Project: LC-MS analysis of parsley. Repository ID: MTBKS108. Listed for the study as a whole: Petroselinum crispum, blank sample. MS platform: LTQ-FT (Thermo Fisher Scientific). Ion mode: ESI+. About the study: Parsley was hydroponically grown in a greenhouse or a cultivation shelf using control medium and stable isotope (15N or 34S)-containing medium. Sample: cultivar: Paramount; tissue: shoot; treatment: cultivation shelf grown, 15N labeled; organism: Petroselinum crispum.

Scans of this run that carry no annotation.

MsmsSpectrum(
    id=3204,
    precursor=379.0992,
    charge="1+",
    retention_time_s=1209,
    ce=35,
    mz_values=[231.0077, 247.0762, 265.1449, 288.8715, 290.2329, 323.1073, 333.2239, 335.1850, 360.2233, 361.1946],
    intensity_values=[129, 390, 109, 275, 106, 180, 372, 136, 112, 999]
)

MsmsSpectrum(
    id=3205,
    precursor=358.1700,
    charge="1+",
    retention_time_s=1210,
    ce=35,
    mz_values=[114.9545, 162.9627, 208.8466, 241.0803, 258.2520, 258.9517, 294.8255, 314.3704, 339.9199, 340.6836],
    intensity_values=[83, 53, 127, 29, 105, 275, 999, 33, 177, 874]
)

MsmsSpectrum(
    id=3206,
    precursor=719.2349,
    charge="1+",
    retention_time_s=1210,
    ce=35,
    mz_values=[553.0996, 570.8782, 605.4005, 639.0141, 653.3854, 669.1484, 701.5923],
    intensity_values=[217, 320, 134, 478, 614, 660, 999]
)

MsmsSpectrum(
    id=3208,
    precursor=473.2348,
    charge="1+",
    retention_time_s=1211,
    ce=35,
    mz_values=[265.0618, 294.9456, 325.1559, 340.3783, 368.6875, 369.3558, 382.8732, 427.1457, 445.2667, 455.1104],
    intensity_values=[783, 327, 179, 138, 999, 310, 142, 251, 121, 260]
)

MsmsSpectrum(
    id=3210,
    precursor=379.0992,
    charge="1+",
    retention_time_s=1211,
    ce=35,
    mz_values=[131.0141, 231.0453, 247.1560, 317.0470, 319.0912, 333.2309, 335.1828, 349.0404, 361.0495, 363.1343],
    intensity_values=[166, 355, 360, 169, 380, 370, 169, 374, 999, 223]
)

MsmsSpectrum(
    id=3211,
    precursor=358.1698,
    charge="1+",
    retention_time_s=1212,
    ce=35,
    mz_values=[114.8488, 163.1105, 208.9486, 225.9160, 240.8113, 258.0071, 258.8784, 294.2362, 294.9384, 314.3424],
    intensity_values=[74, 29, 142, 31, 41, 71, 324, 132, 999, 32]
)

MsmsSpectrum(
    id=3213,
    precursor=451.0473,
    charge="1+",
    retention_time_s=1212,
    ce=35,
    mz_values=[157.0676, 183.0526, 245.0331, 289.0241, 301.1557, 319.2098, 353.1105, 360.8972, 391.1307, 433.1881],
    intensity_values=[59, 137, 263, 133, 84, 240, 157, 161, 999, 510]
)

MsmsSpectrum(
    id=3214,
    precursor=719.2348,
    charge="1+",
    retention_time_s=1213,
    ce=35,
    mz_values=[395.2197, 464.9502, 481.6977, 556.8925, 587.1678, 621.1138, 638.1313, 659.2062, 675.4637, 701.1277],
    intensity_values=[414, 999, 401, 446, 876, 512, 626, 558, 602, 360]
)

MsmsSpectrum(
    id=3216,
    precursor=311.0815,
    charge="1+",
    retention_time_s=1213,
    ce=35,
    mz_values=[144.9290, 163.0315, 180.9281, 235.0093, 293.1792],
    intensity_values=[25, 249, 999, 141, 66]
)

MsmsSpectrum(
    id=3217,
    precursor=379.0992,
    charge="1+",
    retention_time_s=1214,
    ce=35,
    mz_values=[231.0868, 246.9922, 319.1654, 333.2051, 335.2147, 343.2688, 349.2735, 360.7268, 361.3366, 369.2558],
    intensity_values=[185, 366, 128, 195, 129, 213, 127, 638, 999, 203]
)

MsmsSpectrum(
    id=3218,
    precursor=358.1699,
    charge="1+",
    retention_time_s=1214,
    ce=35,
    mz_values=[105.9926, 114.9932, 208.9138, 226.0293, 259.0702, 277.0104, 294.1445, 295.0490, 296.3202, 339.3362],
    intensity_values=[41, 88, 103, 38, 141, 57, 143, 999, 40, 98]
)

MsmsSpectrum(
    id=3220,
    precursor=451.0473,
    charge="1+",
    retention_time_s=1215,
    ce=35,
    mz_values=[157.0070, 245.1823, 318.2953, 319.1790, 335.3574, 391.1530, 405.1294, 407.2894, 432.4119, 433.2790],
    intensity_values=[47, 75, 243, 999, 324, 174, 46, 51, 56, 237]
)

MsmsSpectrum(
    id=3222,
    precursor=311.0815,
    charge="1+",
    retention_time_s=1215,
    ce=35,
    mz_values=[144.9976, 163.0157, 180.9495, 235.0894, 293.1441],
    intensity_values=[25, 259, 999, 144, 68]
)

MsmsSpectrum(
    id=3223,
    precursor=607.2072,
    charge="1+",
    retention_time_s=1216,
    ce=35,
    mz_values=[257.0423, 285.0801, 322.9146, 325.2564, 379.1779, 405.1767, 457.0009, 474.9688, 546.9942, 589.0419],
    intensity_values=[161, 999, 423, 324, 280, 130, 205, 408, 142, 333]
)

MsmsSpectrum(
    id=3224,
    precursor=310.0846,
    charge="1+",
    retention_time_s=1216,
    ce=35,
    mz_values=[144.9494, 162.0000, 162.9362, 179.9724, 180.9745, 234.0130, 235.0626, 291.1989, 292.1052],
    intensity_values=[27, 135, 221, 999, 482, 152, 80, 40, 103]
)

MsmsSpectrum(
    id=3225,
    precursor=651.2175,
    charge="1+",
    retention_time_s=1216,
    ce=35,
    mz_values=[273.1663, 309.2068, 352.3130, 353.2751, 529.2425, 552.2741, 553.7215, 589.2005, 622.8817, 633.5405],
    intensity_values=[606, 843, 999, 908, 568, 575, 634, 655, 586, 811]
)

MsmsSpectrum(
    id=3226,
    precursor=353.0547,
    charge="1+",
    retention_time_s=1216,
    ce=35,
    mz_values=[140.0376, 140.9952],
    intensity_values=[151, 999]
)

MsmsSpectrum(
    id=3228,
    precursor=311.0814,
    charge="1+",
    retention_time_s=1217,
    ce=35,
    mz_values=[144.9878, 162.9518, 180.9405, 235.0352, 293.1332],
    intensity_values=[26, 246, 999, 174, 65]
)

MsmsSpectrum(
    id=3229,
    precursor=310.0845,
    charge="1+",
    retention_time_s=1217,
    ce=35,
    mz_values=[162.0089, 163.0265, 179.9581, 181.0688, 234.0189, 235.1227, 274.0976, 292.0740],
    intensity_values=[146, 236, 999, 516, 160, 82, 21, 91]
)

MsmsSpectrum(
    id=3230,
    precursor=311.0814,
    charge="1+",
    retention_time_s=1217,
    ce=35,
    mz_values=[144.9489, 162.9385, 164.0250, 180.9686, 182.0046, 183.0222, 235.0195, 236.0292, 276.1530, 294.1426],
    intensity_values=[26, 240, 244, 876, 999, 29, 63, 273, 38, 143]
)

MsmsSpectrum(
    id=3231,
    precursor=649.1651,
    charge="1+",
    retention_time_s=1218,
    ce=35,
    mz_values=[272.8685, 311.2444, 441.0264, 457.3105, 467.1470, 499.1646, 500.4396, 518.4158, 561.1563, 631.2640],
    intensity_values=[263, 196, 933, 530, 191, 230, 282, 729, 179, 999]
)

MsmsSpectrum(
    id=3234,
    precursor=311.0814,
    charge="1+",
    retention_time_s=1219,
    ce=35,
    mz_values=[144.9578, 163.0158, 180.9347, 235.0478, 293.1580],
    intensity_values=[32, 267, 999, 144, 75]
)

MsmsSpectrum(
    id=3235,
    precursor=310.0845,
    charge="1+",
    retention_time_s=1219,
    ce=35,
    mz_values=[145.0121, 161.9861, 163.0414, 179.9785, 180.9632, 234.0657, 235.1224, 291.2990, 292.1125],
    intensity_values=[25, 138, 254, 999, 482, 143, 75, 22, 92]
)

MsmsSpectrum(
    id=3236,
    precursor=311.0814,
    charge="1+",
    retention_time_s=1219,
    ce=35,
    mz_values=[144.9190, 145.9915, 162.9413, 163.9856, 181.0137, 181.9968, 182.9771, 235.1075, 236.1171, 294.2252],
    intensity_values=[21, 24, 256, 262, 898, 999, 41, 92, 228, 136]
)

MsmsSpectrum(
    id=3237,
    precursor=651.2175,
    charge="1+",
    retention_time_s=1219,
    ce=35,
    mz_values=[311.1589, 353.3133, 355.1178, 408.0587, 440.9764, 443.0486, 579.8528, 631.1829, 633.4009, 642.4805],
    intensity_values=[381, 244, 355, 294, 243, 809, 328, 281, 999, 485]
)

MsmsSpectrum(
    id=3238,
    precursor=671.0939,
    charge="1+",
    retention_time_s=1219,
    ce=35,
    mz_values=[237.1153, 433.1752, 528.1402, 529.1429, 546.0628, 547.1111],
    intensity_values=[65, 35, 194, 999, 267, 973]
)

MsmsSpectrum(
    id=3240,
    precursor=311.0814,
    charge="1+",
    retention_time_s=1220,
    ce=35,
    mz_values=[145.0331, 162.9422, 180.9645, 235.1110, 293.0858],
    intensity_values=[28, 251, 999, 167, 68]
)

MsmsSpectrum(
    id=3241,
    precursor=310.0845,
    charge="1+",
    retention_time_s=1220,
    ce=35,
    mz_values=[144.9116, 161.9820, 163.0406, 179.9898, 180.9898, 234.1106, 235.0873, 292.1083],
    intensity_values=[27, 136, 238, 999, 443, 159, 82, 104]
)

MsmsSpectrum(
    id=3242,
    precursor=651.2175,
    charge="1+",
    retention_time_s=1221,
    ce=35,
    mz_values=[226.7693, 308.8726, 426.7665, 443.0090, 447.2036, 459.1845, 488.9490, 601.5094, 606.6088, 632.2277],
    intensity_values=[262, 321, 331, 999, 373, 430, 420, 479, 295, 338]
)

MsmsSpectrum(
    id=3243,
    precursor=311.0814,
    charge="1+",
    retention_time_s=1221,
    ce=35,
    mz_values=[144.9568, 162.9825, 163.9805, 180.9984, 181.9809, 183.0881, 235.0264, 236.0519, 276.1925, 294.0975],
    intensity_values=[29, 257, 232, 999, 994, 40, 72, 246, 24, 131]
)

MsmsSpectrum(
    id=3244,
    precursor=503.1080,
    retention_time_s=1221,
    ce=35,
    mz_values=[162.8956, 209.0007, 311.0004, 323.0634, 329.2896, 332.2679, 372.9691, 405.2542, 413.0816, 485.2096],
    intensity_values=[253, 206, 268, 216, 271, 400, 256, 259, 356, 999]
)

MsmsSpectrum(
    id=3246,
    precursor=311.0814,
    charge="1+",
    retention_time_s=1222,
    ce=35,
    mz_values=[145.0162, 162.9935, 180.9609, 235.0297, 293.1135],
    intensity_values=[23, 250, 999, 169, 72]
)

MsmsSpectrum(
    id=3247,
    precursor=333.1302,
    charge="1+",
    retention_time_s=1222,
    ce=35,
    mz_values=[109.1089, 153.0433, 171.0753, 315.1621],
    intensity_values=[23, 65, 84, 999]
)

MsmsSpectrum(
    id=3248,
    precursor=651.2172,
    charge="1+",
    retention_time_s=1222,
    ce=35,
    mz_values=[209.2282, 432.2242, 442.9948, 457.0618, 459.1540, 485.1517, 519.2259, 566.7458, 604.0781, 632.9459],
    intensity_values=[133, 195, 999, 64, 311, 64, 108, 221, 118, 299]
)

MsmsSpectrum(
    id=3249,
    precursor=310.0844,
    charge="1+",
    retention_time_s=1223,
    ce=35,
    mz_values=[144.9965, 161.9901, 163.0284, 179.9864, 180.9853, 234.0381, 235.1111, 292.1602],
    intensity_values=[26, 139, 241, 999, 495, 180, 74, 102]
)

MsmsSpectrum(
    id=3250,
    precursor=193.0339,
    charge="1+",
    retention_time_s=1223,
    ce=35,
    mz_values=[146.8870, 174.8840],
    intensity_values=[91, 999]
)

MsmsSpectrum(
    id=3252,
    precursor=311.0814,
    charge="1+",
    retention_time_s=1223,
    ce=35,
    mz_values=[144.9197, 162.9644, 180.9473, 235.0710, 293.0898],
    intensity_values=[22, 257, 999, 162, 72]
)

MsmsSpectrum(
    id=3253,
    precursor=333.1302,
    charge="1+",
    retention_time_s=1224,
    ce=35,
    mz_values=[109.0166, 152.9873, 170.9924, 315.1665],
    intensity_values=[23, 63, 82, 999]
)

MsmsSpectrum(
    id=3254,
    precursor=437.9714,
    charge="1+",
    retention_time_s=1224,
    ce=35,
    mz_values=[393.9973, 419.0703, 420.0035],
    intensity_values=[999, 57, 31]
)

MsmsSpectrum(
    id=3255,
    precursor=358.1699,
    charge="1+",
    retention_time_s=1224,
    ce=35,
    mz_values=[114.9735, 150.0869, 208.8940, 226.1323, 258.0215, 258.8502, 294.3112, 294.9550, 339.7596, 340.7036],
    intensity_values=[63, 45, 146, 34, 37, 373, 145, 999, 116, 832]
)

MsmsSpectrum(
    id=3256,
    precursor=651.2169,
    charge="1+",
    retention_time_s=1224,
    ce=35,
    mz_values=[347.1199, 353.1865, 354.8603, 403.0655, 443.0495, 447.2454, 459.1638, 521.3085, 619.1291, 632.6749],
    intensity_values=[141, 214, 85, 196, 999, 296, 600, 339, 131, 107]
)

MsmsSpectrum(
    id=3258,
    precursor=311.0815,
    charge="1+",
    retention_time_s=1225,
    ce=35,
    mz_values=[144.9337, 162.9740, 180.9947, 235.0429, 293.1333],
    intensity_values=[27, 229, 999, 164, 73]
)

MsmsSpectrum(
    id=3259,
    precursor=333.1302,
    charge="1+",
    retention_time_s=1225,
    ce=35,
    mz_values=[153.0904, 171.0811, 315.1486],
    intensity_values=[73, 79, 999]
)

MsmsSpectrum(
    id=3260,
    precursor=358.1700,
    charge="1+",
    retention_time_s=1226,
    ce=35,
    mz_values=[114.9784, 150.0507, 208.9900, 240.8872, 258.2974, 258.9926, 276.7937, 295.0892, 339.4095, 340.0201],
    intensity_values=[78, 43, 103, 31, 211, 262, 44, 999, 108, 61]
)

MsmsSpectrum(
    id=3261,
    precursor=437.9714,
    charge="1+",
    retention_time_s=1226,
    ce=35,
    mz_values=[394.0236, 419.1140, 420.1006],
    intensity_values=[999, 75, 26]
)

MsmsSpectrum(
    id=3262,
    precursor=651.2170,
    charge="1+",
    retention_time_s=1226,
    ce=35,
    mz_values=[271.2499, 437.2368, 441.0813, 442.2865, 443.1730, 444.2066, 447.2944, 459.2206, 520.2057, 615.3344],
    intensity_values=[116, 72, 133, 346, 999, 80, 109, 163, 104, 83]
)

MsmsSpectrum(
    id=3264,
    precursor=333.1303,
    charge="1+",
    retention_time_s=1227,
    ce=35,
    mz_values=[109.0085, 153.0858, 170.9964, 315.1469],
    intensity_values=[26, 63, 83, 999]
)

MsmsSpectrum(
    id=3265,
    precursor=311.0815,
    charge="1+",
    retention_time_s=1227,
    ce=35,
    mz_values=[144.9894, 163.0072, 180.9588, 234.9946, 293.1559],
    intensity_values=[28, 263, 999, 172, 78]
)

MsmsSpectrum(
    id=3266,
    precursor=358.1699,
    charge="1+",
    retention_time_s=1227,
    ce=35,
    mz_values=[115.0123, 133.0032, 150.0775, 208.8233, 226.0902, 259.1367, 292.2307, 293.1630, 294.3062, 295.0294],
    intensity_values=[73, 23, 24, 135, 44, 120, 28, 25, 148, 999]
)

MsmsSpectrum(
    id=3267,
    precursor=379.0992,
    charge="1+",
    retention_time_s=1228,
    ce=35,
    mz_values=[135.0749, 181.0019, 247.1026, 275.2737, 317.1277, 331.8961, 333.0939, 334.1536, 343.0718, 361.1461],
    intensity_values=[54, 92, 80, 65, 83, 59, 180, 56, 99, 999]
)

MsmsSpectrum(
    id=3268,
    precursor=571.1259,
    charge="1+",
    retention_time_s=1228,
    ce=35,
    mz_values=[345.1034, 362.9913, 379.2190, 466.8959, 475.2401, 490.9500, 535.1962, 543.1341, 548.3378, 553.2484],
    intensity_values=[114, 446, 733, 95, 103, 137, 259, 128, 104, 999]
)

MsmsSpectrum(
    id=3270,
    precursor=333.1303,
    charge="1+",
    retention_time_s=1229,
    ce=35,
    mz_values=[108.9499, 152.9810, 171.0249, 315.1477],
    intensity_values=[26, 70, 77, 999]
)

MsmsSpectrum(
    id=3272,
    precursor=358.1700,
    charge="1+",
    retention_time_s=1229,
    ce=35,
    mz_values=[114.9137, 178.9909, 208.9296, 225.9894, 240.9955, 258.0683, 258.7952, 294.8679, 339.7213, 340.7014],
    intensity_values=[68, 29, 101, 23, 30, 47, 347, 999, 134, 719]
)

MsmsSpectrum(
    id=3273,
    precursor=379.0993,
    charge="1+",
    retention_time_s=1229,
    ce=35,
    mz_values=[247.0616, 272.9612, 274.2448, 289.1304, 317.1555, 318.9306, 330.7206, 333.2156, 360.0800, 361.1789],
    intensity_values=[101, 77, 61, 67, 68, 56, 97, 110, 85, 999]
)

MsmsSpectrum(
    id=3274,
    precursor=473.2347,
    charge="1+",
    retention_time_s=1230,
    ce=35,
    mz_values=[133.0247, 221.1044, 238.9959, 253.0695, 265.1382, 275.0949, 294.9831, 369.2111, 437.1859, 455.1697],
    intensity_values=[126, 89, 90, 92, 478, 550, 106, 86, 132, 999]
)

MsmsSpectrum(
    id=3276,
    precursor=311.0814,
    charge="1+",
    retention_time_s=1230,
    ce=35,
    mz_values=[144.9840, 163.0202, 180.9477, 235.0859, 293.1067],
    intensity_values=[26, 254, 999, 171, 82]
)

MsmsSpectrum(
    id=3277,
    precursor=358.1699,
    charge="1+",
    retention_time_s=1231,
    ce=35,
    mz_values=[115.0276, 150.0372, 208.7956, 226.0578, 258.1451, 258.9450, 294.8806, 339.7770, 340.7278],
    intensity_values=[59, 33, 102, 26, 70, 277, 999, 145, 693]
)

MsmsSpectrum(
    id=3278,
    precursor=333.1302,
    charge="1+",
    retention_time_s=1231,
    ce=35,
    mz_values=[108.9853, 153.0862, 171.0228, 315.1590],
    intensity_values=[23, 64, 77, 999]
)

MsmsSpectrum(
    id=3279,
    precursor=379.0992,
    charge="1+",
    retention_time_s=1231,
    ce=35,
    mz_values=[180.9624, 216.7576, 242.9402, 245.1170, 247.1415, 316.8873, 326.9883, 331.1793, 333.0148, 361.0967],
    intensity_values=[69, 129, 70, 75, 150, 155, 92, 126, 94, 999]
)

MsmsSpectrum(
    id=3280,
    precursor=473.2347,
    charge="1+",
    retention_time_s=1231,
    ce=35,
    mz_values=[133.0731, 221.0872, 265.0385, 275.0184, 294.8008, 368.3883, 389.2390, 427.1095, 437.1414, 455.1908],
    intensity_values=[136, 130, 618, 494, 116, 180, 172, 129, 137, 999]
)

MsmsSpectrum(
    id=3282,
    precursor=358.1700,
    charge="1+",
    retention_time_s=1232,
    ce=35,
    mz_values=[114.9933, 178.9086, 208.8638, 226.0684, 240.9787, 258.1107, 258.9713, 295.1281, 339.7098, 340.6982],
    intensity_values=[81, 31, 197, 33, 36, 164, 401, 946, 80, 999]
)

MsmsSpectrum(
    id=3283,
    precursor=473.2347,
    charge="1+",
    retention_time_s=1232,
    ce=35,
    mz_values=[220.9556, 253.1412, 264.3220, 265.1997, 275.1717, 368.3562, 389.2201, 437.1564, 454.3393, 455.2299],
    intensity_values=[122, 178, 110, 557, 668, 153, 130, 206, 103, 999]
)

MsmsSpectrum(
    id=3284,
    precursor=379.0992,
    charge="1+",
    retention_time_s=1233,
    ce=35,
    mz_values=[181.0832, 217.0847, 247.0653, 266.8689, 271.1551, 289.0054, 313.1700, 331.2334, 333.2612, 361.1806],
    intensity_values=[91, 77, 115, 89, 103, 135, 89, 128, 260, 999]
)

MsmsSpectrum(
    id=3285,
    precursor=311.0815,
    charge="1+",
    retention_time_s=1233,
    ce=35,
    mz_values=[145.0189, 162.9819, 180.9860, 235.0279, 293.1708],
    intensity_values=[25, 266, 999, 155, 83]
)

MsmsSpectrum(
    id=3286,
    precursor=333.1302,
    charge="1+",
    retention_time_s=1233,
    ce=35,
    mz_values=[109.0383, 152.9912, 170.9699, 315.1464],
    intensity_values=[24, 66, 75, 999]
)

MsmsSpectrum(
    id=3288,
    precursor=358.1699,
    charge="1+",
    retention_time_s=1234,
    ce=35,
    mz_values=[115.0485, 178.9449, 208.8481, 226.0979, 258.0658, 258.9257, 294.2228, 294.9450, 339.7821, 340.6732],
    intensity_values=[72, 33, 143, 32, 104, 331, 184, 999, 129, 722]
)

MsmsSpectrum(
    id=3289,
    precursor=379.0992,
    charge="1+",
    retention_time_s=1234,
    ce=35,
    mz_values=[180.9877, 247.0388, 249.1257, 254.9796, 276.9275, 289.0699, 316.3750, 318.9591, 343.1815, 360.9281],
    intensity_values=[112, 173, 70, 54, 86, 149, 108, 59, 75, 999]
)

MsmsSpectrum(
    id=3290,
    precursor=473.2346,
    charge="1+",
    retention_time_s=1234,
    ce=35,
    mz_values=[220.9740, 253.2460, 265.0947, 275.0968, 294.9902, 368.3409, 369.1840, 389.2903, 437.1118, 455.1547],
    intensity_values=[239, 173, 777, 570, 219, 270, 123, 114, 127, 999]
)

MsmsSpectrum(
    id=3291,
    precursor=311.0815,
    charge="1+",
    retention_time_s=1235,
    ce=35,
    mz_values=[144.8721, 162.9474, 180.9680, 235.0212, 293.0956],
    intensity_values=[25, 235, 999, 172, 71]
)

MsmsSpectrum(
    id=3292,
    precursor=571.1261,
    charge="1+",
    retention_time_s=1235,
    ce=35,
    mz_values=[362.9795, 365.1141, 379.1389, 395.1140, 424.7476, 482.6944, 487.1022, 527.3325, 535.2608, 553.1282],
    intensity_values=[160, 76, 896, 101, 109, 112, 92, 70, 286, 999]
)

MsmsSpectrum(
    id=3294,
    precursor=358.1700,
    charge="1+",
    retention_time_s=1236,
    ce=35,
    mz_values=[114.9282, 178.9695, 208.8589, 226.0582, 257.9861, 258.8459, 294.2815, 295.0704, 340.1085, 340.7242],
    intensity_values=[79, 27, 111, 26, 53, 370, 226, 999, 79, 682]
)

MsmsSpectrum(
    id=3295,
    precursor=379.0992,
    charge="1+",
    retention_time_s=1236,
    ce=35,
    mz_values=[247.1332, 257.1398, 273.0460, 275.9417, 276.9236, 307.1771, 323.1193, 332.3862, 333.2620, 360.9734],
    intensity_values=[250, 76, 90, 72, 186, 89, 85, 60, 257, 999]
)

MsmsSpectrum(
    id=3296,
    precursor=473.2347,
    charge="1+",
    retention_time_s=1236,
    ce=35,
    mz_values=[221.1155, 253.0877, 265.1617, 275.1582, 367.9747, 426.0285, 427.0971, 437.1685, 454.3281, 455.2439],
    intensity_values=[201, 347, 968, 443, 392, 386, 195, 340, 277, 999]
)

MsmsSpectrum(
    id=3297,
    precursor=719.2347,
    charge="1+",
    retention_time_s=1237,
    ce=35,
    mz_values=[270.8560, 379.3867, 395.4836, 469.4193, 510.8099, 587.1266, 620.6691, 700.6108, 701.3325],
    intensity_values=[331, 398, 566, 786, 999, 370, 803, 596, 398]
)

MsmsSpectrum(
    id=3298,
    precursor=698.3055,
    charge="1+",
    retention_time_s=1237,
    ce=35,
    mz_values=[255.1764, 293.9203, 415.9623, 447.2535, 578.1368, 595.1203, 632.7122, 652.3437, 662.4041, 679.9870],
    intensity_values=[303, 324, 535, 394, 621, 520, 396, 322, 293, 999]
)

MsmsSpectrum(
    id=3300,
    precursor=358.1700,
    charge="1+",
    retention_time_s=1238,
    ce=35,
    mz_values=[114.9428, 149.9566, 162.9123, 178.8421, 208.8887, 226.1257, 258.7935, 294.3672, 295.0350, 339.8319],
    intensity_values=[79, 29, 31, 39, 146, 31, 452, 301, 999, 127]
)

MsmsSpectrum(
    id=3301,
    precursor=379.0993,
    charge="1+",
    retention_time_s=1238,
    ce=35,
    mz_values=[209.0644, 247.1447, 254.8768, 271.8156, 288.9849, 317.0798, 335.0712, 342.9694, 359.9019, 361.1530],
    intensity_values=[106, 186, 107, 201, 102, 108, 140, 124, 105, 999]
)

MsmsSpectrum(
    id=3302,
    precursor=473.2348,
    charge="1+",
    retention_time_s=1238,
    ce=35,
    mz_values=[220.9618, 253.2073, 265.0345, 275.1587, 295.0098, 368.3182, 369.1052, 426.1261, 427.1842, 455.1896],
    intensity_values=[584, 371, 999, 528, 270, 666, 295, 404, 396, 821]
)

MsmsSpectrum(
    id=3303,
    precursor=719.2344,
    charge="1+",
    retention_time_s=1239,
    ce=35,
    mz_values=[377.1467, 379.0887, 395.2310, 427.0970, 480.9812, 494.3445, 526.8564, 553.0120, 587.6390, 599.5804],
    intensity_values=[164, 999, 267, 268, 414, 375, 303, 176, 341, 443]
)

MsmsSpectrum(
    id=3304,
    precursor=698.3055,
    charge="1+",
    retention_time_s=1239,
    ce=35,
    mz_values=[313.9393, 442.1927, 459.8907, 485.3204, 493.5527, 571.4817, 577.4108, 593.6429, 595.2318, 600.3215],
    intensity_values=[601, 460, 291, 291, 919, 273, 747, 577, 339, 999]
)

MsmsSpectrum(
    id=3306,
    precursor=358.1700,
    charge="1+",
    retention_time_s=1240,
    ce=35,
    mz_values=[114.9919, 150.0137, 162.8991, 178.9368, 208.8166, 226.1328, 258.1270, 258.8144, 276.9003, 295.0964],
    intensity_values=[81, 35, 30, 44, 167, 34, 85, 387, 23, 999]
)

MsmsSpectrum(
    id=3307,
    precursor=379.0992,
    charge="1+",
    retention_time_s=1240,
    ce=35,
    mz_values=[181.1432, 231.1326, 236.1396, 246.8090, 263.1988, 312.0593, 325.2643, 333.2224, 335.0912, 360.9406],
    intensity_values=[101, 179, 132, 268, 160, 227, 128, 461, 236, 999]
)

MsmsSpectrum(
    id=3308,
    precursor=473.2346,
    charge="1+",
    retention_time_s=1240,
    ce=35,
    mz_values=[133.1251, 221.0690, 253.1046, 265.2031, 275.0798, 295.0359, 324.9412, 353.2138, 369.1582, 455.0929],
    intensity_values=[297, 541, 600, 999, 339, 292, 283, 354, 353, 866]
)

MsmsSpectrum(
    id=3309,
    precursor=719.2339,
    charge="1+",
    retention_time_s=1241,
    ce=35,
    mz_values=[355.2830, 360.6873, 379.1947, 481.0474, 514.4539, 587.1578, 701.4506],
    intensity_values=[452, 228, 324, 541, 345, 966, 999]
)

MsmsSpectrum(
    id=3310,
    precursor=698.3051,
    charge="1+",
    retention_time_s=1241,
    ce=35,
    mz_values=[446.0132, 489.7980, 528.1147, 587.1050, 614.2653, 631.2401, 680.3133],
    intensity_values=[137, 999, 481, 275, 54, 110, 69]
)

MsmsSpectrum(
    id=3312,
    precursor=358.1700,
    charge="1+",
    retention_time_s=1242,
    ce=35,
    mz_values=[114.9651, 150.1035, 162.8991, 179.0211, 208.9230, 241.0937, 258.7785, 276.8858, 294.3523, 295.0256],
    intensity_values=[83, 30, 31, 28, 190, 28, 453, 23, 330, 999]
)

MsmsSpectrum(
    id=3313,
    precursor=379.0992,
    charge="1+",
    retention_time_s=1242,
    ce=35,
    mz_values=[137.0128, 247.1255, 262.9559, 276.0003, 292.2365, 302.0692, 313.1753, 333.1515, 342.9897, 361.1824],
    intensity_values=[219, 623, 235, 452, 208, 213, 172, 633, 173, 999]
)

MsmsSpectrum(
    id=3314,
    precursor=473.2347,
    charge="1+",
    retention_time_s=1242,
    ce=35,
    mz_values=[132.9122, 221.0773, 253.0236, 265.1725, 295.1592, 325.1021, 368.4164, 425.9124, 427.0600, 455.2881],
    intensity_values=[244, 339, 341, 587, 238, 277, 999, 196, 206, 877]
)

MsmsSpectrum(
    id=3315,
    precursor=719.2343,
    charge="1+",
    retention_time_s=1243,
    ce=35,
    mz_values=[441.4708, 463.1733, 525.3381, 526.5280, 539.0018, 584.8129, 587.5307, 588.5130, 628.6401, 673.2170],
    intensity_values=[280, 999, 649, 880, 397, 544, 138, 456, 662, 414]
)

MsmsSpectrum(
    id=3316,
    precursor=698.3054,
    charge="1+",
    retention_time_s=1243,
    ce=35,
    mz_values=[352.0123, 355.0504, 375.3911, 376.3234, 389.0635, 416.0266, 492.2689, 600.4199, 626.9372, 662.6125],
    intensity_values=[186, 146, 380, 570, 392, 174, 596, 999, 661, 223]
)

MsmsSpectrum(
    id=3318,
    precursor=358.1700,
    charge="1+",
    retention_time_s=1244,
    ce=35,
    mz_values=[115.0227, 150.0565, 162.8931, 178.8108, 208.7766, 226.0247, 258.9029, 295.1489, 339.9540, 340.7725],
    intensity_values=[77, 50, 47, 38, 149, 37, 410, 999, 247, 745]
)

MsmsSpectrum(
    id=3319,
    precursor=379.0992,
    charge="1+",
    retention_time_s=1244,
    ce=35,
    mz_values=[230.8457, 247.0411, 276.0597, 276.9935, 289.1178, 332.1327, 333.2527, 335.1195, 360.2800, 361.1116],
    intensity_values=[122, 189, 133, 218, 403, 138, 306, 142, 154, 999]
)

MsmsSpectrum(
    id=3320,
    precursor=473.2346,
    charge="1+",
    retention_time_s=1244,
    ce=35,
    mz_values=[133.1182, 221.0118, 253.0791, 265.1989, 275.1028, 294.9656, 368.3889, 369.1553, 427.1216, 455.2174],
    intensity_values=[237, 244, 343, 999, 244, 259, 560, 388, 273, 762]
)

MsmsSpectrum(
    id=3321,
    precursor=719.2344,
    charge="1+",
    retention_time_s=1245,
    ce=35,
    mz_values=[361.4316, 373.0821, 379.0683, 527.1934, 552.6411, 556.8367, 623.0323, 675.3568, 701.3400],
    intensity_values=[181, 896, 502, 168, 300, 999, 418, 581, 386]
)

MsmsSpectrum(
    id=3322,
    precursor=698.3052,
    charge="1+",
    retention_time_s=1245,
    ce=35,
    mz_values=[506.2104, 520.9159, 605.3534, 654.5667],
    intensity_values=[291, 999, 316, 400]
)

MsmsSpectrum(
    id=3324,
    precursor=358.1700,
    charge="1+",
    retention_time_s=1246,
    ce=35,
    mz_values=[114.9892, 178.8549, 208.9256, 225.9160, 257.8227, 258.7568, 294.2424, 294.9982, 339.9312, 340.6756],
    intensity_values=[75, 29, 119, 50, 47, 360, 242, 999, 236, 783]
)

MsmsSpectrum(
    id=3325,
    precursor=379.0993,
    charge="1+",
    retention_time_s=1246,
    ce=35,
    mz_values=[244.9865, 247.1570, 273.0630, 277.1487, 298.2144, 313.1611, 331.2123, 333.1505, 335.0839, 361.0916],
    intensity_values=[226, 230, 140, 185, 121, 177, 185, 204, 180, 999]
)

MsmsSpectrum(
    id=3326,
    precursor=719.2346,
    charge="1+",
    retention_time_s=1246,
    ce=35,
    mz_values=[330.9996, 342.8531, 481.2473, 619.2580, 675.5648, 701.6091],
    intensity_values=[347, 687, 999, 358, 436, 563]
)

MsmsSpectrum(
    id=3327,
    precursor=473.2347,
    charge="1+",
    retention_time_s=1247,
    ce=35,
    mz_values=[220.9718, 253.0912, 265.0303, 295.1467, 325.1019, 368.3916, 369.1581, 395.1695, 427.2838, 455.2776],
    intensity_values=[467, 383, 893, 308, 340, 999, 418, 290, 411, 704]
)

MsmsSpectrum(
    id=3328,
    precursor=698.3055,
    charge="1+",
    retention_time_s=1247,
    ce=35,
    mz_values=[395.1075, 407.1206, 473.1929, 507.4268, 532.0291, 533.4678, 545.2943, 554.9929, 596.0741, 643.4095],
    intensity_values=[999, 224, 799, 210, 900, 758, 284, 285, 689, 627]
)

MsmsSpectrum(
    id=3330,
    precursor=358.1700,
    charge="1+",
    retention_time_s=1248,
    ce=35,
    mz_values=[114.9418, 178.9557, 208.8241, 241.0603, 257.8713, 258.7365, 277.0313, 294.2783, 295.0479, 340.6528],
    intensity_values=[63, 27, 142, 28, 49, 395, 30, 152, 999, 727]
)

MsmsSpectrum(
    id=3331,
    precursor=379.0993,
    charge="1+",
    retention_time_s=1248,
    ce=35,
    mz_values=[231.0906, 246.9876, 264.9922, 273.0088, 323.0538, 331.8748, 333.0777, 360.3399, 361.0376, 369.3280],
    intensity_values=[246, 588, 303, 330, 228, 506, 511, 229, 999, 266]
)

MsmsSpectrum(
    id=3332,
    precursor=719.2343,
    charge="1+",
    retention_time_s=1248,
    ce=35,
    mz_values=[335.0437, 395.1004, 422.9304, 515.1987, 585.3673, 587.4173, 682.9448, 699.2488],
    intensity_values=[195, 128, 256, 199, 325, 341, 999, 235]
)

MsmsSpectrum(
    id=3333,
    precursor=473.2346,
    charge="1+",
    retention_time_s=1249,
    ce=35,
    mz_values=[221.1428, 253.1404, 265.0063, 294.8353, 325.2392, 368.4424, 369.1172, 395.1953, 427.0886, 455.2061],
    intensity_values=[368, 346, 999, 297, 303, 646, 574, 192, 231, 597]
)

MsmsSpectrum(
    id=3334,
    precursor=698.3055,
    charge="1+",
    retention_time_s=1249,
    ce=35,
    mz_values=[473.7148, 546.1709, 560.0226, 617.6932, 652.3456, 661.2101],
    intensity_values=[439, 511, 276, 999, 548, 229]
)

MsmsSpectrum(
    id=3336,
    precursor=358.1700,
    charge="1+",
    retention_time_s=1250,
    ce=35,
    mz_values=[114.9812, 150.0516, 178.8920, 208.9311, 240.9081, 258.1796, 258.9315, 294.8963, 339.9277, 340.6840],
    intensity_values=[52, 23, 37, 112, 21, 101, 242, 999, 148, 523]
)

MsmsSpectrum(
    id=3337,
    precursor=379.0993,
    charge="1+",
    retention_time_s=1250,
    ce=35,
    mz_values=[245.0199, 247.0631, 275.9695, 289.0450, 313.1696, 316.3280, 333.2874, 343.0670, 349.1692, 361.0479],
    intensity_values=[131, 414, 220, 186, 313, 133, 215, 343, 149, 999]
)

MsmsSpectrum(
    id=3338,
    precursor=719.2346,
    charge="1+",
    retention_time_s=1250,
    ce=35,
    mz_values=[288.7734, 340.3169, 511.1315, 552.7112, 556.5719, 621.5700, 657.3734],
    intensity_values=[262, 295, 465, 999, 127, 250, 495]
)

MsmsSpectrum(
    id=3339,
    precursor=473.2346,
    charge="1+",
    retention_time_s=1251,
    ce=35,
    mz_values=[221.1357, 253.0430, 265.1384, 275.1273, 325.1420, 368.3846, 369.1896, 426.3047, 427.2475, 455.2075],
    intensity_values=[349, 268, 513, 240, 219, 999, 352, 149, 301, 349]
)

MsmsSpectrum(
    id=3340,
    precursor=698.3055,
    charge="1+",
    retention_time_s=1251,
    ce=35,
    mz_values=[429.8005, 474.1310, 483.6517, 520.5312, 608.0710, 653.9484, 661.8341, 680.0180],
    intensity_values=[440, 999, 229, 471, 519, 215, 714, 171]
)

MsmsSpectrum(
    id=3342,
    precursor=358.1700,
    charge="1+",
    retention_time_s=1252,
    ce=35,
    mz_values=[114.9101, 150.0867, 162.9467, 208.8916, 226.0089, 257.8122, 258.7683, 276.7508, 294.8701, 339.7737],
    intensity_values=[60, 22, 22, 120, 31, 39, 323, 34, 999, 117]
)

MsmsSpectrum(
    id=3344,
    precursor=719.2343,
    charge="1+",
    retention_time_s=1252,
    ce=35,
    mz_values=[527.0691, 586.1653, 659.0190, 683.8050, 687.0952],
    intensity_values=[958, 257, 999, 908, 237]
)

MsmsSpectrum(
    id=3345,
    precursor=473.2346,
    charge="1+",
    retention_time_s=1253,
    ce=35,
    mz_values=[203.0582, 221.0414, 253.2581, 258.9489, 265.1541, 294.8060, 325.1498, 369.2994, 427.1753, 455.1645],
    intensity_values=[194, 461, 433, 281, 999, 229, 192, 484, 266, 739]
)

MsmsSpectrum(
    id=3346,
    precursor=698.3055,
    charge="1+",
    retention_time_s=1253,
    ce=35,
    mz_values=[506.0689, 603.8430, 611.9502, 652.2756, 680.3032, 680.9457],
    intensity_values=[275, 169, 530, 999, 169, 203]
)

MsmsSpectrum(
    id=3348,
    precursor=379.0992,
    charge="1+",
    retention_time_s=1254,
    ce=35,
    mz_values=[137.1444, 247.0615, 288.9580, 294.1866, 313.0396, 333.0171, 335.2565, 348.9329, 360.3491, 361.2129],
    intensity_values=[248, 603, 250, 255, 337, 248, 158, 233, 205, 999]
)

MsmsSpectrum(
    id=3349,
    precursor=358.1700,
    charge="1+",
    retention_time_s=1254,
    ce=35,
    mz_values=[114.9918, 150.1107, 208.8782, 240.9590, 257.9825, 258.8589, 293.6951, 295.0612, 339.3844, 340.0162],
    intensity_values=[80, 29, 139, 32, 57, 359, 53, 999, 64, 41]
)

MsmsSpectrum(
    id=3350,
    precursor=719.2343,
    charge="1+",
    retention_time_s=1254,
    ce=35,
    mz_values=[421.1714, 485.2558, 510.9522, 534.1933, 655.6495, 675.0492, 701.1675],
    intensity_values=[286, 386, 346, 549, 695, 698, 999]
)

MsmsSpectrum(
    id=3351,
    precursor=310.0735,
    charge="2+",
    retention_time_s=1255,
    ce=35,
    mz_values=[131.0029, 244.9683, 271.9128, 277.9824, 300.9969, 358.1448, 359.1310, 488.1588, 489.1665, 543.1645],
    intensity_values=[999, 286, 395, 484, 852, 171, 889, 134, 531, 152]
)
